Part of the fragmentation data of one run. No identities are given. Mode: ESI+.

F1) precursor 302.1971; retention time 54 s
82.9224 = 19
102.0912 = 21
106.0479 = 17
113.0717 = 20
117.8627 = 19
122.1054 = 19
123.1153 = 38
124.0739 = 18
127.0418 = 18
149.0635 = 16
157.0860 = 18
167.0914 = 15
168.0736 = 16
169.0846 = 16
172.0704 = 17
173.0436 = 16
179.0334 = 16
179.0654 = 23
187.1520 = 16
189.1242 = 16
230.0614 = 21
232.1746 = 15
236.0811 = 20
261.0755 = 18
283.0361 = 15
284.0388 = 22
286.1505 = 16
302.1974 = 100

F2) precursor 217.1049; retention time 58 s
126.9970 = 18
129.0406 = 16
130.0516 = 13
137.0635 = 18
141.0534 = 11
143.9847 = 15
151.1130 = 12
155.0627 = 9
157.0829 = 19
165.0947 = 12
183.1013 = 11
189.0887 = 19
192.0826 = 13
197.0074 = 11
199.0915 = 13
200.9824 = 13
201.1139 = 15
203.7673 = 13
205.0400 = 11
217.1035 = 100

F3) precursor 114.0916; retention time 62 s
97.0653 = 25
114.0897 = 100

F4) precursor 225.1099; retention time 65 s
123.0779 = 22
127.1138 = 18
130.0903 = 8
141.0937 = 27
149.0978 = 16
151.1107 = 20
156.1062 = 17
159.9729 = 19
167.0685 = 27
169.0874 = 30
178.0757 = 25
178.0996 = 20
191.0739 = 14
192.0966 = 20
197.9843 = 19
200.9685 = 20
204.1713 = 17
206.0802 = 16
207.0619 = 24
207.1414 = 22
208.0942 = 21
208.1444 = 15
209.0864 = 18
209.1517 = 7
225.1097 = 100

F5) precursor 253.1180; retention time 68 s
101.0591 = 20
120.0807 = 25
151.0642 = 24
156.0763 = 19
159.0811 = 16
160.0723 = 22
162.0918 = 19
166.0914 = 19
174.0933 = 18
179.0976 = 21
188.0333 = 30
193.0279 = 20
197.0131 = 26
206.0451 = 17
206.1166 = 14
207.1042 = 22
209.0979 = 23
216.9424 = 23
227.0960 = 21
228.8792 = 16
231.9262 = 14
234.9517 = 38
235.0513 = 24
235.1082 = 23
236.1365 = 23
237.1229 = 14
238.0346 = 16
253.1193 = 100

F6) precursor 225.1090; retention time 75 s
114.9535 = 25
123.0799 = 30
127.0777 = 18
127.1091 = 18
157.0878 = 18
162.0205 = 15
163.1124 = 20
164.1160 = 16
166.0889 = 30
167.0887 = 30
168.1045 = 21
176.9928 = 22
182.0842 = 20
195.0276 = 12
197.1190 = 16
200.0150 = 18
203.0372 = 16
206.0782 = 24
207.0780 = 20
208.0708 = 15
225.1117 = 100

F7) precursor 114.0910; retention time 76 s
96.0751 = 12
114.0916 = 100

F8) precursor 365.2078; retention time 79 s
130.9157 = 7
133.0710 = 8
137.0586 = 11
144.1087 = 11
146.0636 = 10
146.0925 = 9
159.0907 = 12
167.0705 = 16
170.0594 = 8
183.0820 = 14
188.0702 = 100
188.0992 = 11
189.0363 = 12
189.0760 = 21
192.0850 = 13
205.0959 = 99
206.1024 = 7
207.0634 = 14
211.0861 = 9
212.9187 = 10
218.0696 = 10
229.1196 = 7
251.0470 = 13
251.0970 = 12
252.1052 = 11
288.1512 = 12
349.1437 = 7
363.2108 = 9

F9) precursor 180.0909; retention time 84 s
97.0616 = 54
110.9454 = 69
119.0855 = 64
124.0460 = 100
151.0741 = 74
170.9702 = 26
171.0848 = 74

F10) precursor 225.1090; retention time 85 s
76.0374 = 25
109.0987 = 23
111.0502 = 34
114.0920 = 100
121.0472 = 20
125.0966 = 30
129.0928 = 28
159.9766 = 28
162.0199 = 29
170.9623 = 9
182.9829 = 21
183.1015 = 24
183.1581 = 25
184.1053 = 19
189.0670 = 34
191.1070 = 8
204.0291 = 25
213.1170 = 19
214.1095 = 32
225.1098 = 64

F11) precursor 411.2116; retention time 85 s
181.0887 = 20
183.1009 = 100
184.0810 = 23
188.0743 = 24
195.0975 = 17
207.0440 = 23
224.0960 = 17
226.1128 = 19
239.9989 = 25
251.0145 = 21
251.0954 = 47
252.1082 = 27
267.0693 = 23
280.2260 = 17
289.0825 = 20
307.0868 = 19
311.1167 = 18
315.0492 = 18
336.8596 = 18
338.9866 = 21
340.2858 = 30
357.1233 = 20
368.9770 = 21
381.0669 = 21
391.1431 = 21
393.3242 = 20
394.0986 = 24
395.2024 = 20

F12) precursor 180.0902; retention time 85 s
93.0715 = 77
96.0518 = 92
109.0655 = 82
124.0544 = 90
133.9642 = 46
136.0699 = 74
154.9736 = 87
159.0334 = 69
162.0056 = 36
162.0639 = 67
171.0873 = 100
174.0382 = 79

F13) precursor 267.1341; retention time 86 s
95.0376 = 13
113.9608 = 56
164.9413 = 13
166.0891 = 62
167.0781 = 56
183.1418 = 71
185.0468 = 64
189.1299 = 53
192.1379 = 64
195.1030 = 84
202.0710 = 51
206.0880 = 44
221.1394 = 49
222.1356 = 67
231.0807 = 80
244.0481 = 53
247.0626 = 67
249.1360 = 53
250.0012 = 44
251.0382 = 53
251.0999 = 100
251.1992 = 40

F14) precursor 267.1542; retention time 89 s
106.0481 = 28
133.9688 = 5
143.1020 = 25
147.9692 = 22
165.0897 = 22
173.0727 = 21
191.0822 = 17
195.0529 = 20
197.9590 = 11
198.0795 = 19
205.1057 = 18
219.9653 = 20
221.1187 = 13
245.0072 = 24
249.0762 = 15
251.1329 = 17
267.1508 = 100

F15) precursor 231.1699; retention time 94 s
86.0930 = 18
97.0672 = 21
105.0372 = 33
147.0788 = 27
179.0387 = 24
185.1684 = 33
189.0529 = 27
219.9236 = 14
229.1530 = 27
229.2374 = 36
231.1669 = 100

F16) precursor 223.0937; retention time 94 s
136.0674 = 23
159.9536 = 26
161.0941 = 17
162.0205 = 23
162.1093 = 30
177.0431 = 16
177.1014 = 27
178.0807 = 18
183.0957 = 16
205.0939 = 19
207.1420 = 32
223.0931 = 100

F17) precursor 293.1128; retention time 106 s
84.0598 = 10
90.9778 = 28
123.0183 = 18
132.0670 = 20
147.0405 = 18
151.0324 = 20
159.0862 = 13
165.0539 = 29
182.0801 = 25
191.0189 = 18
222.1179 = 17
246.1620 = 11
246.9000 = 23
247.0502 = 13
247.0909 = 15
249.1456 = 15
251.0951 = 13
253.0744 = 19
258.1400 = 22
275.0594 = 19
275.0825 = 16
276.1257 = 18
277.2204 = 20
293.1126 = 100

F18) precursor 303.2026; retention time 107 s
113.0569 = 20
137.0984 = 18
143.1065 = 24
165.0895 = 20
173.0383 = 35
175.1211 = 31
176.1196 = 26
178.0701 = 25
179.0574 = 28
217.1299 = 28
222.1026 = 31
225.0775 = 20
239.1478 = 24
240.0602 = 16
240.1590 = 24
242.1010 = 21
244.1380 = 22
258.9913 = 20
266.1486 = 23
267.1795 = 25
273.0841 = 24
279.9955 = 24
283.0797 = 22
285.0802 = 17
285.1239 = 17
285.2080 = 16
293.1117 = 31
303.1991 = 100

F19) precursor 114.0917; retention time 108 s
97.9916 = 10
114.0904 = 100

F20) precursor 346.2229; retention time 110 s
102.0895 = 19
103.0911 = 14
123.0844 = 16
123.1197 = 21
145.0451 = 12
152.0814 = 16
165.0409 = 11
165.1125 = 18
184.1617 = 19
199.0305 = 13
202.0707 = 12
203.1507 = 17
218.0788 = 11
223.9644 = 19
254.1523 = 12
256.0799 = 23
266.0576 = 16
275.1415 = 15
280.1655 = 13
305.0273 = 13
306.1761 = 15
312.1920 = 17
312.8820 = 14
313.1005 = 15
337.1406 = 12
343.3412 = 15
344.1461 = 11
346.2230 = 100

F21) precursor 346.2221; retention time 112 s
102.0936 = 100
103.1053 = 21
113.0548 = 13
123.1154 = 17
130.0425 = 14
137.0962 = 16
146.0471 = 13
149.0588 = 11
169.0779 = 36
175.1248 = 27
183.1175 = 11
206.0850 = 13
226.1246 = 9
235.0665 = 16
239.1110 = 29
241.0055 = 18
259.0493 = 15
264.0671 = 25
285.1342 = 13
289.0992 = 13
291.0461 = 18
299.1331 = 17
300.0638 = 11
307.9981 = 18
309.0370 = 16
310.0706 = 13
311.1762 = 16
346.2208 = 57

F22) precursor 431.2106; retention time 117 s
97.0652 = 13
111.0806 = 51
129.0628 = 23
130.0515 = 14
183.0444 = 33
201.0544 = 36
203.0318 = 27
219.0637 = 29
221.0467 = 15
221.0515 = 12
225.0535 = 14
245.0391 = 15
251.0693 = 14
257.1490 = 100
258.1531 = 34
268.0577 = 12
268.0910 = 14
275.1598 = 97
276.1642 = 11
286.1097 = 11
294.1302 = 19
310.1091 = 11
311.1005 = 12
312.0898 = 16
329.1100 = 29
373.1007 = 17
397.1742 = 15
415.1153 = 15

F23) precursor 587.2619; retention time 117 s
130.0420 = 15
167.0398 = 17
183.0445 = 18
185.0193 = 15
193.0800 = 22
203.0360 = 15
216.1712 = 16
219.0561 = 15
226.0374 = 13
227.1796 = 18
259.0810 = 16
289.2512 = 20
291.0893 = 22
294.0704 = 14
297.1441 = 24
298.1518 = 22
311.1130 = 14
311.1417 = 32
312.1906 = 17
313.1151 = 100
313.1990 = 13
314.1259 = 27
315.1173 = 24
315.1486 = 14
327.1453 = 13
373.1099 = 18
459.1737 = 17
587.2578 = 50

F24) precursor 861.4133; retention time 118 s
179.0893 = 7
183.0438 = 13
185.0200 = 9
201.0508 = 19
221.0463 = 10
231.0561 = 7
251.0696 = 14
275.1642 = 20
310.1095 = 8
312.0880 = 8
313.1141 = 16
314.0701 = 7
327.1347 = 12
329.1163 = 23
331.0905 = 9
373.0992 = 15
398.0914 = 7
415.1153 = 48
457.1916 = 8
459.1749 = 23
501.1837 = 22
502.1992 = 20
587.2589 = 100
588.2590 = 30
589.2098 = 10
589.2647 = 11
634.2159 = 8
720.3344 = 8

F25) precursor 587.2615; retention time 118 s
169.0588 = 12
175.0799 = 11
183.0474 = 12
197.0548 = 18
201.0530 = 12
207.0610 = 12
225.0537 = 13
227.0358 = 13
246.1461 = 17
257.1441 = 21
257.1839 = 13
269.0911 = 12
275.1747 = 11
286.1068 = 11
291.0528 = 12
291.0800 = 12
297.1436 = 27
298.1473 = 12
298.1718 = 12
310.1757 = 13
311.1023 = 11
311.1604 = 26
313.1157 = 100
314.1194 = 17
373.0984 = 14
398.2245 = 12
433.1390 = 12
587.2615 = 33

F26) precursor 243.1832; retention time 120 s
86.0964 = 18
95.0841 = 10
101.0431 = 10
102.0920 = 100
103.0932 = 13
104.1006 = 10
111.0795 = 11
119.0876 = 12
122.9166 = 11
123.1190 = 18
124.0785 = 12
124.1207 = 14
128.1081 = 10
130.0766 = 13
155.0901 = 12
183.1082 = 14
184.1646 = 13
185.0278 = 12
195.1001 = 17
198.1103 = 10
201.0757 = 18
209.1525 = 13
221.0412 = 16
222.0940 = 14
224.0809 = 11
226.0857 = 14
235.1184 = 13
243.1830 = 70

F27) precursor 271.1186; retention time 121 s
86.0913 = 9
95.0512 = 7
119.0463 = 7
119.0876 = 8
130.0516 = 9
147.1467 = 13
165.0928 = 9
167.1225 = 8
169.0693 = 7
177.1070 = 11
185.0793 = 8
194.0196 = 11
196.0443 = 10
206.0422 = 6
209.0662 = 10
211.0835 = 8
212.0710 = 16
213.0413 = 9
213.0733 = 7
214.1619 = 7
228.1133 = 21
229.0931 = 7
231.0535 = 7
237.1045 = 8
237.1934 = 12
242.1075 = 7
243.0908 = 12
271.1185 = 100

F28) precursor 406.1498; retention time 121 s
104.0736 = 13
140.0430 = 6
147.0442 = 8
151.0387 = 12
153.0631 = 9
161.0610 = 6
162.0664 = 6
163.0435 = 7
167.1147 = 6
169.0744 = 9
185.0603 = 6
193.0506 = 6
207.0656 = 7
209.0835 = 6
221.0535 = 6
223.0940 = 9
227.1230 = 8
233.0609 = 9
234.1119 = 7
271.0774 = 7
292.0833 = 7
303.0849 = 100
304.0900 = 26
305.0883 = 8
363.1169 = 7
386.1608 = 6
386.2665 = 6
406.1507 = 9

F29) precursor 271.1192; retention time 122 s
93.0734 = 6
97.0928 = 6
129.1017 = 7
130.0516 = 9
140.0452 = 6
144.0994 = 7
158.0929 = 5
165.0794 = 7
169.0622 = 6
169.0821 = 7
179.0682 = 6
181.0376 = 6
182.0572 = 6
184.0803 = 13
191.1068 = 6
195.1001 = 7
212.0607 = 5
213.1071 = 7
225.1852 = 6
226.0920 = 9
228.0873 = 8
228.1137 = 14
229.1160 = 10
237.0717 = 7
253.1122 = 5
253.1439 = 5
254.0954 = 6
271.1192 = 100

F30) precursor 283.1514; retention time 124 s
122.0834 = 8
141.0864 = 10
148.0515 = 10
155.1074 = 12
156.0786 = 9
161.0942 = 7
177.0061 = 11
181.0483 = 7
199.9870 = 9
201.1321 = 11
205.1312 = 8
206.0707 = 10
208.0795 = 10
217.1271 = 8
221.0445 = 10
225.1105 = 13
229.1412 = 10
232.0685 = 12
237.2239 = 11
248.1279 = 14
251.0822 = 16
265.0421 = 8
265.0979 = 25
265.1388 = 33
266.1390 = 8
267.1569 = 7
274.0659 = 13
283.1490 = 100

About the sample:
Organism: Homo sapiens
Mass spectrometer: maXis
Clinical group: healthy
Time: Week 8
Method: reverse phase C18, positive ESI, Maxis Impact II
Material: skin swab, armpit
Data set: Lululemon clothes study
Accession: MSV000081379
